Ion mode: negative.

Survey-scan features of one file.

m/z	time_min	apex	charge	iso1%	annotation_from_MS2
85.004	0.09	7.4e6	-	-
85.004	0.13	7.6e6	-	-
304.910	0.33	1.2e7	1	20
158.978	0.34	5.1e7	1	14
272.960	0.34	1.9e7	1	29
130.983	0.34	7.2e6	1	2
291.029	0.34	1.6e7	1	9
259.079	0.35	3.0e7	1	16
282.158	0.35	8.4e6	1	11
391.130	0.35	7.6e6	1	17
202.120	0.36	1.3e7	1	9
359.180	0.36	1.0e7	1	24
327.067	0.36	1.0e7	-	-
226.966	0.36	9.6e6	1	13
349.061	0.36	1.0e7	1	10
112.985	0.37	1.4e8	1	3
248.961	0.37	2.4e7	1	5
180.973	0.37	1.7e7	1	3
316.949	0.37	1.4e7	-	-
313.187	0.37	1.4e7	1	16
281.074	0.37	9.6e6	1	10
264.935	0.37	9.6e6	1	4
332.923	0.37	8.4e6	1	7
96.959	0.38	1.0e8	-	-
213.086	0.38	7.4e7	1	9	C7H14N2NaO4-
164.947	0.38	1.7e7	-	-
186.929	0.38	1.6e7	-	-
254.918	0.38	1.3e7	-	-
270.892	0.38	1.1e7	-	-
333.060	0.38	7.8e6	1	11
254.927	0.38	7.3e6	-	-
145.098	0.39	9.0e7	1	8
96.969	0.39	5.5e7	-	-
164.957	0.39	2.9e7	-	-
128.959	0.39	2.7e7	1	3
78.958	0.39	2.0e7	-	-
229.060	0.39	8.7e6	1	7
239.102	0.39	6.9e6	-	-
172.023	0.40	6.3e7	1	6
222.050	0.40	2.7e7	1	9	C7H9N3NaO4-
199.034	0.40	2.7e7	1	7
272.124	0.40	1.0e7	-	-
187.997	0.40	8.1e6	-	-
131.082	0.41	4.3e7	1	6
241.092	0.41	3.9e7	1	8
307.152	0.41	3.3e7	1	14
264.148	0.41	1.9e7	1	13
231.060	0.41	1.8e7	-	-
258.071	0.41	1.2e7	-	-
281.088	0.41	1.2e7	-	-
257.067	0.41	8.2e6	-	-
300.130	0.41	7.6e6	-	-
154.062	0.42	2.2e8	1	9
173.104	0.42	1.4e8	1	8	C6H13N4O2-
104.035	0.42	8.4e7	1	5
186.038	0.42	4.5e7	-	-
245.076	0.42	2.6e7	-	-
259.092	0.42	1.7e7	-	-
272.087	0.42	8.9e6	-	-
113.035	0.42	8.9e6	-	-
295.103	0.42	8.6e6	-	-
236.016	0.42	8.3e6	-	-
114.019	0.42	7.2e6	-	-	C4H4NO3-
118.050	0.42	1.9e8	1	7	C4H8NO3-
131.046	0.42	8.4e7	1	5
214.049	0.42	3.1e7	1	6	C5H13NO6P-
226.039	0.42	2.9e7	1	8	C6H12NO6S-
88.040	0.42	2.5e7	1	4
168.028	0.42	2.1e7	1	6
181.072	0.42	1.6e7	-	-	C6H13O6-
242.080	0.42	1.5e7	-	-	C7H17NO6P-
214.034	0.42	1.2e7	-	-
302.102	0.42	1.0e7	1	12
251.990	0.42	7.0e6	-	-
132.030	0.43	1.4e8	1	6	C4H6NO4-
298.115	0.43	3.5e7	1	11
74.024	0.43	1.9e7	-	-
315.082	0.43	1.3e7	-	-
284.100	0.43	9.5e6	1	11
301.066	0.43	8.5e6	1	10
266.005	0.43	8.2e6	-	-
225.062	0.43	8.0e6	1	11
146.045	0.44	5.5e8	1	7	C5H9NO4 [M-H]-
164.038	0.44	5.4e7	-	-
102.055	0.44	4.2e7	1	6
275.126	0.44	8.8e6	-	-
195.051	0.45	4.9e8	1	8
175.072	0.45	7.7e7	1	9
135.029	0.45	5.7e7	1	6
165.040	0.45	4.0e7	1	7
205.083	0.45	3.6e7	1	8
319.127	0.45	2.0e7	1	13
216.099	0.45	1.8e7	1	10	Alanyl-l-glutamine, C8H15N3O4 [M-H]-
232.094	0.45	1.7e7	1	9
161.056	0.45	8.4e6	-	-	C5H9N2O4-
189.088	0.46	3.4e7	1	7
176.056	0.46	1.0e7	-	-	C6H10NO5-
215.033	0.46	1.0e7	-	-
257.126	0.46	1.0e7	-	-
280.105	0.46	9.4e6	1	13	C10H18NO8-
